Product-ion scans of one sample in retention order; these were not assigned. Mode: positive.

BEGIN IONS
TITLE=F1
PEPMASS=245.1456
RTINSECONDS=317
125.072 108
176.047 129
183.176 150
185.906 84
204.114 111
245.149 999
END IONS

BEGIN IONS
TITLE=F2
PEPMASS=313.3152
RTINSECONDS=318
145.051 66
149.058 99
184.099 49
186.028 73
188.979 46
205.101 41
221.123 76
237.868 42
239.875 46
254.871 51
268.262 999
269.268 231
279.123 44
288.925 50
END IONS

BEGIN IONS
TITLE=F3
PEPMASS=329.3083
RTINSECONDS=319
101.108 82
159.083 94
175.006 62
213.143 61
218.900 43
235.083 68
268.262 999
268.300 91
269.261 150
270.259 85
309.235 53
312.258 46
312.921 50
327.199 72
END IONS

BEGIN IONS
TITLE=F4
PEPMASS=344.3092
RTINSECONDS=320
83.083 211
149.133 155
195.180 132
209.049 132
237.862 142
255.839 132
278.282 285
290.289 153
303.182 178
308.292 999
309.293 196
316.373 132
325.250 204
326.917 157
END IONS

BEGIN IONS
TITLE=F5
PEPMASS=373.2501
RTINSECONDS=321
107.089 484
192.145 327
233.093 273
257.899 569
268.263 999
268.999 357
269.261 407
270.218 257
274.134 211
294.862 323
297.893 242
307.842 369
313.222 930
313.299 296
END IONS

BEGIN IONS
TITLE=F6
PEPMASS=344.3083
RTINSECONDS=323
95.085 107
159.007 91
163.107 92
277.855 84
278.276 168
278.863 90
284.171 151
292.100 88
308.294 999
309.299 180
325.259 75
326.304 213
326.897 87
327.198 134
END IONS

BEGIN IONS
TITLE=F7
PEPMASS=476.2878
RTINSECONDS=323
89.060 303
133.079 166
175.128 111
177.123 112
191.124 190
311.205 125
326.208 133
403.226 117
440.261 148
454.274 107
461.466 107
470.338 106
474.310 113
476.294 999
END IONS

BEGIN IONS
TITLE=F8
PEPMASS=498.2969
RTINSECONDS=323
103.077 999
117.085 458
131.075 323
147.099 300
177.110 359
233.166 311
253.163 291
279.191 294
294.363 300
344.829 373
359.861 376
388.100 294
487.299 329
498.296 546
END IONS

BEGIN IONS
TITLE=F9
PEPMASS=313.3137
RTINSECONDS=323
105.032 189
107.082 82
137.099 107
149.057 999
207.049 75
235.211 68
249.181 74
252.904 70
255.898 113
261.033 82
267.945 71
268.264 415
290.060 88
295.206 77
END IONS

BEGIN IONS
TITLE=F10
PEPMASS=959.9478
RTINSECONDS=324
140.066 125
353.207 118
412.249 94
458.859 104
503.754 111
636.187 99
667.326 103
699.151 118
705.493 137
763.518 106
795.965 115
828.455 163
956.690 108
959.958 999
END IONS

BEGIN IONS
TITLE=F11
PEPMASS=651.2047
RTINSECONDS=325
103.074 104
117.088 108
269.163 91
337.103 999
338.104 151
342.851 100
358.397 91
368.848 110
380.816 103
408.858 91
467.841 110
483.773 126
556.303 98
648.365 108
END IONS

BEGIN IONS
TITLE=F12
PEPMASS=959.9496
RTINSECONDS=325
183.108 403
306.036 488
357.907 431
364.968 403
448.784 403
545.703 999
615.393 528
620.246 477
632.736 409
690.976 392
695.281 420
790.599 511
906.048 721
947.806 460
END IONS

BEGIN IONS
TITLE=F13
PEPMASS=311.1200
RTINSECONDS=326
142.941 535
143.106 596
144.936 307
209.144 403
221.125 561
231.033 298
268.265 631
275.193 491
296.759 105
298.155 999
301.968 727
END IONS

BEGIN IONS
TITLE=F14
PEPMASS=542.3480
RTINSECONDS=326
103.096 328
133.087 313
139.106 370
173.115 264
209.146 343
229.153 305
266.186 381
353.114 592
363.369 415
363.833 283
451.988 502
457.306 302
507.497 999
516.501 271
END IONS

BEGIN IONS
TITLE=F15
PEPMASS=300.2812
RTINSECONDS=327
97.100 85
180.038 50
184.863 50
218.102 53
222.903 50
234.925 54
245.220 72
252.266 130
254.916 47
282.279 999
283.277 147
283.893 84
284.280 95
288.940 56
END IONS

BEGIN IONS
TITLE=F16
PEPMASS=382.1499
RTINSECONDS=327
136.923 242
190.963 217
229.943 209
326.866 244
341.135 486
359.138 999
361.133 227
363.133 289
364.138 518
371.182 281
377.111 214
377.146 386
380.149 219
382.148 366
END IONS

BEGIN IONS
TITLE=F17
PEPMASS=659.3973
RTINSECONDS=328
103.073 480
117.092 483
161.119 836
165.099 352
175.136 359
285.191 420
322.822 451
373.213 729
383.822 356
413.349 373
507.767 320
603.877 338
656.417 348
657.396 999
END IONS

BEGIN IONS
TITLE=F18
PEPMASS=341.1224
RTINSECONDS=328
106.047 242
172.939 777
190.931 237
190.957 443
201.083 291
208.964 273
248.114 250
249.138 219
264.922 247
297.212 247
300.894 198
324.117 198
325.119 209
339.249 999
END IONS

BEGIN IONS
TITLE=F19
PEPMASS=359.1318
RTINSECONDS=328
154.930 198
190.954 106
202.112 109
244.904 74
246.912 63
274.889 75
321.183 59
341.127 999
341.261 78
342.133 234
342.292 66
343.135 65
344.885 56
351.200 98
END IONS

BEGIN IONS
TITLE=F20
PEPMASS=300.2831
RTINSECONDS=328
82.942 101
95.089 155
110.105 112
121.101 475
229.107 101
248.945 101
252.269 235
264.272 252
265.267 155
273.887 119
281.253 130
282.277 999
283.174 101
283.278 351
END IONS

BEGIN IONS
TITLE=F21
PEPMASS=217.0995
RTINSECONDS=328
107.090 76
190.029 67
204.116 36
217.101 999
END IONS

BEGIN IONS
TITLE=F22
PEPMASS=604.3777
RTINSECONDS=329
103.074 999
117.089 961
133.085 392
147.100 434
161.119 510
177.107 365
202.113 213
235.159 344
249.167 213
333.203 221
373.226 268
593.365 215
602.709 228
602.833 282
END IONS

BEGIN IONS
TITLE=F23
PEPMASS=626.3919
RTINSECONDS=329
99.983 294
103.075 801
117.090 609
133.109 327
147.099 999
161.120 387
175.136 288
191.126 423
280.212 365
346.325 299
537.307 346
611.372 305
623.392 332
624.848 390
END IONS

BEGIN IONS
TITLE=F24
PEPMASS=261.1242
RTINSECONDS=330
227.167 999
243.168 519
259.116 729
END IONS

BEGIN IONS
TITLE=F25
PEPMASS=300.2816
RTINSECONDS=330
82.065 300
133.062 233
149.130 289
167.034 222
224.891 345
229.950 406
240.249 357
243.058 252
251.085 237
260.912 312
268.788 240
281.142 222
282.277 999
284.279 259
END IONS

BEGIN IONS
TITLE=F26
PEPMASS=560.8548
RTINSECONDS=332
103.073 578
117.090 999
133.085 746
145.120 261
147.103 852
177.109 302
191.124 612
205.143 364
221.137 269
233.116 328
291.867 341
461.270 266
489.792 310
525.231 274
END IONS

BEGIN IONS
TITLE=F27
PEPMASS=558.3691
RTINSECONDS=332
83.051 163
87.044 166
101.060 169
103.074 396
117.088 999
133.086 575
147.103 382
205.149 226
223.157 228
233.187 171
327.191 201
507.317 174
528.425 194
530.892 176
END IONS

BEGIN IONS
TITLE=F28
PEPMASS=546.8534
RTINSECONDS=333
103.075 473
117.091 999
133.084 299
147.101 575
161.114 287
175.134 303
177.113 237
191.127 341
205.141 213
311.205 183
378.232 193
516.453 186
538.657 223
544.403 230
END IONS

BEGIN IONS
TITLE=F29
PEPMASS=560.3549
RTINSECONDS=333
103.074 956
117.092 999
177.114 318
193.130 267
205.141 318
233.191 302
282.169 267
298.193 283
300.181 283
333.101 288
407.797 269
538.344 285
538.876 307
558.814 431
END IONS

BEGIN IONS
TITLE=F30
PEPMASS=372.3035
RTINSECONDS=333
190.111 223
190.911 181
196.119 199
247.868 159
269.189 163
319.176 139
319.905 132
330.200 157
334.170 172
338.891 139
344.376 156
351.005 183
358.924 161
372.306 999
END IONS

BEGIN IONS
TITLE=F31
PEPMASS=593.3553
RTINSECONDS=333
103.079 999
188.986 466
192.125 478
216.133 444
268.876 440
272.178 500
275.176 457
366.870 491
423.224 491
426.854 449
450.459 436
587.356 520
590.885 715
591.405 554
END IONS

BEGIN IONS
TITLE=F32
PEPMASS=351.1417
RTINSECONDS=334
97.118 441
101.060 385
103.046 436
140.039 511
223.931 465
233.923 361
251.162 385
257.208 389
267.163 357
296.842 455
330.172 502
333.147 690
339.894 502
349.186 999
END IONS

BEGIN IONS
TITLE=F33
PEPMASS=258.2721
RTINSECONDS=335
117.995 445
177.940 306
199.968 999
223.052 445
235.010 591
240.262 503
241.267 489
249.013 678
252.134 394
255.940 321
256.090 204
END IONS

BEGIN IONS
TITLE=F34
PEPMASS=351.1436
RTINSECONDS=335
135.114 57
269.178 175
287.185 175
288.195 84
300.911 57
302.896 64
305.203 143
306.201 79
309.903 57
333.144 214
334.162 73
342.397 62
349.181 180
351.149 999
END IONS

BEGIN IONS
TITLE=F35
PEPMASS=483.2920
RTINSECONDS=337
119.086 497
161.116 565
171.126 480
174.064 489
177.093 408
244.864 514
259.897 438
280.934 395
410.751 442
434.342 506
446.311 476
452.999 408
463.068 459
480.797 999
END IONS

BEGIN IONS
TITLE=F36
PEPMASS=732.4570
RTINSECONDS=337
131.131 251
147.101 212
175.129 232
177.112 208
389.066 221
481.230 254
500.764 202
636.507 210
666.231 280
666.389 316
729.465 323
729.968 306
730.492 225
732.455 999
END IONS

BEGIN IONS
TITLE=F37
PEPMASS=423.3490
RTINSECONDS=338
300.876 21
320.294 999
321.297 166
322.302 23
407.357 22
END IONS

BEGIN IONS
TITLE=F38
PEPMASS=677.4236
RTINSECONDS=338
103.075 991
104.077 500
133.087 901
147.103 758
205.143 614
209.138 999
274.064 572
361.214 491
417.166 457
443.287 440
486.264 491
552.112 453
645.893 483
675.397 724
END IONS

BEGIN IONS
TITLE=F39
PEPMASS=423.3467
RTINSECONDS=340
89.055 137
171.104 115
260.910 112
271.954 117
313.178 150
320.292 999
321.294 420
324.141 152
329.223 118
336.856 145
404.822 159
405.166 130
420.924 143
423.348 208
END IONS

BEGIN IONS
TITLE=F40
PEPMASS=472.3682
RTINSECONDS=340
117.077 111
178.125 131
196.131 112
236.106 99
269.911 115
284.161 158
306.807 115
332.856 109
359.186 92
371.817 99
417.367 92
449.920 108
462.511 137
472.373 999
END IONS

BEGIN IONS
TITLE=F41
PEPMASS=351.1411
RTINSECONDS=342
211.131 530
219.053 483
253.215 503
291.156 409
305.373 174
306.185 778
309.010 422
316.063 556
329.664 369
331.018 282
332.890 543
332.988 469
333.138 999
341.896 583
END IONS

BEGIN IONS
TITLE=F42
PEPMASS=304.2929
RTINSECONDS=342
91.055 404
91.116 90
92.060 79
151.109 68
212.235 999
213.229 56
232.889 113
232.922 74
251.863 69
268.118 90
272.154 110
288.096 64
END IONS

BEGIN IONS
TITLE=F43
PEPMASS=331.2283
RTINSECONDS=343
164.148 43
181.035 63
251.903 48
255.233 46
271.199 999
272.203 156
288.362 54
294.938 48
305.178 41
311.254 50
313.289 39
329.184 48
329.246 39
331.231 167
END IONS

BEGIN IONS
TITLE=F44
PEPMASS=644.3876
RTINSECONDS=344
95.085 520
133.087 444
162.114 711
177.112 615
201.143 484
344.410 514
354.181 504
369.870 474
428.331 459
436.240 514
487.789 600
546.124 429
627.410 570
641.920 999
END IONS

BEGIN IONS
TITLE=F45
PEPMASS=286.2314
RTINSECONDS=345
104.070 999
183.176 70
187.164 60
248.997 53
249.939 51
250.932 51
260.907 88
263.067 63
268.226 364
269.264 23
284.225 52
END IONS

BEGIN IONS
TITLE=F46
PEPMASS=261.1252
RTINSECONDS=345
93.033 136
143.105 575
168.052 727
173.070 999
203.098 401
212.921 658
END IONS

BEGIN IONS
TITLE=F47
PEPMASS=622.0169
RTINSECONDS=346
225.186 862
271.923 999
288.927 633
304.319 906
332.885 582
417.251 683
461.432 791
463.251 654
469.915 733
471.916 813
574.321 618
574.471 676
619.693 726
619.891 611
END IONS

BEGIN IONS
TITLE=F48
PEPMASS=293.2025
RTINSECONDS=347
95.085 999
200.140 405
237.221 448
257.234 146
260.915 457
275.307 85
276.927 368
277.217 325
281.975 368
283.910 320
291.122 254
291.182 273
291.206 236
END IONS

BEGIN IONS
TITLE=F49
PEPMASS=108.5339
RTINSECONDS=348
86.011 21
89.783 58
90.529 154
98.513 999
99.532 114
100.032 204
END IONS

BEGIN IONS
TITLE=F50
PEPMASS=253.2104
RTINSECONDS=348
81.068 253
87.045 212
109.101 212
136.111 365
137.131 261
147.120 212
161.128 250
198.904 358
217.192 999
235.214 604
237.147 201
238.042 324
242.935 261
253.213 317
END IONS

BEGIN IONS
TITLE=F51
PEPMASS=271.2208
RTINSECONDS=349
105.069 493
107.084 493
124.116 518
137.095 438
173.013 524
179.148 543
210.853 604
217.191 999
230.930 592
235.157 543
237.105 795
252.956 968
264.972 505
271.225 524
END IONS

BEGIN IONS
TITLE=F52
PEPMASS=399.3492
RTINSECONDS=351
296.293 999
297.296 180
END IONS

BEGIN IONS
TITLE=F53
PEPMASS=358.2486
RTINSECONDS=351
85.100 82
97.098 104
130.049 999
148.058 203
148.080 108
173.116 102
231.897 77
289.166 76
296.293 570
297.298 69
299.905 105
354.891 74
356.154 86
356.249 117
END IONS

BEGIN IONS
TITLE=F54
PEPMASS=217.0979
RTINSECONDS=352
133.100 102
174.105 107
176.021 42
181.913 122
187.086 85
198.940 93
199.060 76
200.031 107
217.102 999
END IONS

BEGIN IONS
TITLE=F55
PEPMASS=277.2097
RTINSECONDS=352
95.089 392
121.100 368
129.091 227
135.115 234
163.146 335
164.113 177
177.128 212
177.141 220
192.996 248
194.906 194
195.139 999
212.922 269
235.170 397
241.202 177
END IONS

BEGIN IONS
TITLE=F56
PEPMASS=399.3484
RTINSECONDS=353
137.095 83
229.065 111
261.226 77
263.918 112
288.899 132
296.294 999
297.296 379
297.367 112
313.165 139
327.164 115
340.886 95
347.893 108
364.858 81
371.020 134
END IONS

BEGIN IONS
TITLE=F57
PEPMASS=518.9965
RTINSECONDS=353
240.108 171
259.096 293
288.119 151
339.082 148
356.161 153
361.198 146
435.181 146
499.024 155
499.487 186
507.512 308
507.577 160
508.019 165
511.035 170
517.331 999
END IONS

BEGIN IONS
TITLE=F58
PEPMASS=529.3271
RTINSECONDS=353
103.072 140
117.087 143
167.073 128
232.938 163
238.954 127
319.274 158
337.122 135
394.096 135
421.775 125
452.781 125
507.617 155
513.263 122
527.350 262
529.333 999
END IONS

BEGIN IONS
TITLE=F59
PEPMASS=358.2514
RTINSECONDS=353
109.065 176
202.108 116
253.914 168
271.913 122
288.915 207
296.295 999
297.294 168
309.916 193
313.200 187
315.954 128
331.215 185
338.201 251
338.889 120
341.200 141
END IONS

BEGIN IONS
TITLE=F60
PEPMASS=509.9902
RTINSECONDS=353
87.082 576
90.976 392
117.088 436
118.092 331
125.079 361
177.104 327
208.135 440
245.146 341
290.901 419
321.928 348
369.994 327
407.219 406
461.008 396
507.503 999
END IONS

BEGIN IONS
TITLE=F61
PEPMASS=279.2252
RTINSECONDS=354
95.088 892
107.085 477
109.104 451
123.120 999
135.115 794
147.114 420
183.132 676
215.898 374
217.891 425
219.207 389
239.095 528
260.205 420
276.896 487
277.221 661
END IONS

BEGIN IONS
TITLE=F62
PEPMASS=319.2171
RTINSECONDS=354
102.089 734
193.149 673
246.009 173
261.140 591
282.904 764
299.187 469
299.891 999
300.198 500
302.221 826
END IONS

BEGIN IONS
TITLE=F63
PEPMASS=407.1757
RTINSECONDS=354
164.084 145
205.918 170
242.902 183
306.109 141
327.832 145
334.852 170
345.186 143
350.870 140
368.862 141
368.888 166
369.880 143
387.840 145
405.266 185
407.178 999
END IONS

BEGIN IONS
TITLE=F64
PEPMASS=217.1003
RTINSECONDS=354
83.080 999
110.020 682
193.006 374
END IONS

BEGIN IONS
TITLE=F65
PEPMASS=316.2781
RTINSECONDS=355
91.057 165
106.085 457
203.913 152
212.074 126
217.069 66
242.798 43
255.225 120
256.228 266
263.229 159
277.171 144
296.291 111
299.199 97
316.281 999
END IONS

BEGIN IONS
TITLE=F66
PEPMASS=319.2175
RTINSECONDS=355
106.086 160
212.916 126
214.087 126
223.924 164
234.898 199
245.878 209
255.180 135
290.957 153
299.905 224
300.918 131
301.185 137
308.907 244
317.277 141
319.221 999
END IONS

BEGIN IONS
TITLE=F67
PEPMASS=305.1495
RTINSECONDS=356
91.053 787
149.015 636
175.028 545
179.157 999
187.113 696
189.127 363
198.869 514
215.014 462
215.125 401
285.264 514
287.124 295
296.923 757
297.902 802
303.224 658
END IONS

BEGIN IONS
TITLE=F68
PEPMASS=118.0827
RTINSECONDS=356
96.858 32
100.022 99
113.960 122
118.086 999
END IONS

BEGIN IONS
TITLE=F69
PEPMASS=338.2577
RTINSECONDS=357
145.100 603
153.050 820
173.092 754
177.173 886
214.923 999
256.897 971
272.135 782
278.921 707
280.226 877
290.878 745
302.164 264
318.953 632
329.894 820
336.240 622
END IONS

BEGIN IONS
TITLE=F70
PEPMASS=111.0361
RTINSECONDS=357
88.025 390
90.528 330
99.013 216
99.529 999
108.516 354
108.701 42
END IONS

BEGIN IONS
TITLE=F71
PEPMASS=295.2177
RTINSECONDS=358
181.158 40
231.088 49
237.109 74
238.173 60
255.181 50
273.115 60
274.138 90
286.177 40
293.206 259
295.222 999
END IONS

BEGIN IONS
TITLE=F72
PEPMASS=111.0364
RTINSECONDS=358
87.002 275
88.024 999
97.025 256
END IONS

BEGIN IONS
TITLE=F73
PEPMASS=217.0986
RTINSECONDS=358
85.099 107
103.058 94
135.117 80
157.082 101
181.043 46
197.053 140
198.040 54
201.098 101
217.102 999
END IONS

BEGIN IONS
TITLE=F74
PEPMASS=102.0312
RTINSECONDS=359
79.018 466
88.023 999
91.027 233
92.062 82
97.033 480
END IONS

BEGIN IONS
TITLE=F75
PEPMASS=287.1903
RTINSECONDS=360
186.951 176
209.194 784
210.880 627
221.076 999
243.181 617
248.956 755
268.957 794
END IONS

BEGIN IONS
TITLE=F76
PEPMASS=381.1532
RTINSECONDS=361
91.020 250
190.957 225
208.969 239
223.137 271
261.173 628
264.019 351
295.112 282
301.202 426
312.190 239
319.212 394
322.310 999
337.237 443
362.850 216
363.157 227
END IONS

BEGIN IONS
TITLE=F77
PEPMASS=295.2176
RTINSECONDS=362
109.104 262
159.107 181
179.145 461
206.127 287
209.140 479
243.200 225
250.925 265
256.894 387
273.138 199
277.212 324
279.229 357
293.067 133
293.207 999
END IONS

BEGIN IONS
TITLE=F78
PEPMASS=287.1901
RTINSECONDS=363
76.037 779
138.134 670
163.094 919
199.144 770
213.108 999
217.043 909
255.229 639
261.030 819
261.105 809
271.228 829
279.025 829
282.877 979
END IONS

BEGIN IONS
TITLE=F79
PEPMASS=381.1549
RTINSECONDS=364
149.018 178
241.147 225
243.159 293
261.180 287
262.178 240
270.173 205
279.184 252
283.200 264
301.203 381
319.210 299
322.308 530
359.040 178
360.873 188
381.158 999
END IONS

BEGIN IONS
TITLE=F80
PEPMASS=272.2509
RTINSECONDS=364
85.062 339
113.134 355
115.110 335
123.096 359
139.144 359
171.141 485
213.914 330
218.201 385
220.867 322
237.219 999
253.213 401
254.101 585
255.227 769
264.165 364
END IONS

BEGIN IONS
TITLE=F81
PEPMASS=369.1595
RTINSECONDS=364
142.935 846
143.005 180
194.088 360
197.117 354
221.025 208
286.855 257
308.286 214
309.297 198
321.113 205
322.309 999
323.317 247
326.024 284
349.060 183
367.241 366
END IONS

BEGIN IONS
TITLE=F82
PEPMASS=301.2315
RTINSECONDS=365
95.085 226
107.086 233
109.065 109
171.136 144
191.180 331
209.189 999
209.239 117
210.198 109
226.146 99
227.196 192
228.126 118
283.183 121
283.227 244
286.336 176
END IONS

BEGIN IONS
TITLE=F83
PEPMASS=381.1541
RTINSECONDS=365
85.098 440
213.116 532
219.915 509
236.960 417
243.169 972
259.160 426
261.172 555
283.189 463
284.259 477
301.212 532
319.209 999
322.314 954
363.162 403
364.170 422
END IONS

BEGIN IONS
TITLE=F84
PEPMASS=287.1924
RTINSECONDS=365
99.024 186
205.104 166
220.933 262
221.031 193
271.165 127
279.703 225
285.136 166
285.228 98
287.196 999
END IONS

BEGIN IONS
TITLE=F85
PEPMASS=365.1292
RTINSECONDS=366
151.093 608
169.092 591
183.031 432
226.929 504
268.961 440
277.098 520
286.131 584
290.902 591
297.841 696
299.141 999
303.092 823
322.311 735
323.220 528
363.241 560
END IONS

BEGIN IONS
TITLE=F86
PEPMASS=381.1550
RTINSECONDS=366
243.164 170
271.068 151
277.166 138
282.852 171
283.193 181
283.217 150
300.915 178
301.203 535
322.307 166
338.243 189
355.215 204
370.202 179
373.219 130
381.161 999
END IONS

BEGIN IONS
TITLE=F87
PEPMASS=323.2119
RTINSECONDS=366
100.073 603
113.133 784
169.188 319
193.122 585
231.046 448
244.861 826
277.095 473
277.969 241
281.244 732
287.158 585
292.897 654
302.173 603
306.984 603
321.235 999
END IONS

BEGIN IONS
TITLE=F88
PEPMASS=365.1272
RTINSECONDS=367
119.084 740
184.943 999
213.012 687
219.082 339
227.235 955
246.883 928
252.205 607
262.773 348
278.993 500
309.002 455
362.087 98
END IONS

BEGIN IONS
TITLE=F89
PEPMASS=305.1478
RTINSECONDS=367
209.063 728
221.924 847
286.890 407
290.933 330
294.895 999
298.206 483
303.170 339
END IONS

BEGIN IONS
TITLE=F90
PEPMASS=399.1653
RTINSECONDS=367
119.082 221
130.047 271
151.092 248
181.035 229
197.907 216
301.206 232
319.214 224
319.284 878
337.229 253
342.275 261
358.305 216
363.145 274
381.167 999
397.268 250
END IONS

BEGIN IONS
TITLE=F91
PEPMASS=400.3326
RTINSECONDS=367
109.098 353
144.099 349
148.116 356
183.076 460
196.091 488
283.263 349
301.199 384
319.216 709
320.292 467
326.045 370
337.202 608
341.266 374
374.865 339
381.160 999
END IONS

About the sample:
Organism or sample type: Homo sapiens
Instrument: maXis
Material: facial skin swab
Method: C18 reverse phase, ESI positive, maXis
Extract: ethanol-water 1:1
Clinical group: healthy
Data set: Shiseido skin samples
